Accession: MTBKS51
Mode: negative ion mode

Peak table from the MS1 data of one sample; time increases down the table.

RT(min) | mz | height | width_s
8.03 | 118.941 | 4.1e0 | 3
8.04 | 125.871 | 2.7e1 | 9
8.04 | 118.994 | 9.5e0 | 5
8.04 | 155.861 | 5.1e0 | 4
8.06 | 533.132 | 4.1e0 | 3
8.07 | 174.875 | 8.1e0 | 5
8.07 | 135.900 | 8.1e0 | 5
8.07 | 503.770 | 2.0e0 | 6
8.08 | 215.862 | 1.3e1 | 3
8.08 | 190.928 | 9.1e0 | 5
8.08 | 563.097 | 2.0e1 | 3
8.08 | 114.938 | 9.0e0 | 4
8.08 | 161.861 | 7.1e0 | 4
8.08 | 132.910 | 3.0e0 | 2
8.09 | 162.837 | 1.5e1 | 6
8.09 | 199.854 | 8.1e0 | 4
8.10 | 127.867 | 1.9e1 | 6
8.10 | 103.915 | 1.2e1 | 3
8.10 | 207.837 | 9.0e0 | 3
8.10 | 163.857 | 6.1e0 | 4
8.10 | 150.914 | 3.0e0 | 4
8.11 | 125.927 | 1.8e1 | 4
8.11 | 216.849 | 7.1e0 | 4
8.12 | 145.928 | 1.3e1 | 7
8.13 | 143.863 | 5.1e0 | 6
8.13 | 126.879 | 5.1e0 | 6
8.13 | 219.849 | 5.1e0 | 4
8.13 | 208.840 | 3.0e0 | 5
8.13 | 677.102 | 6.1e0 | 3
8.14 | 134.895 | 1.8e1 | 5
8.15 | 100.931 | 2.0e1 | 8
8.15 | 162.834 | 1.1e1 | 5
8.16 | 146.935 | 1.3e1 | 7
8.17 | 178.971 | 1.0e1 | 4
8.18 | 505.158 | 3.0e0 | 3
8.18 | 300.867 | 2.0e0 | 5
8.19 | 160.842 | 1.4e1 | 7
8.19 | 170.827 | 6.1e0 | 5
8.20 | 125.871 | 3.4e1 | 7
8.20 | 509.233 | 9.1e0 | 4
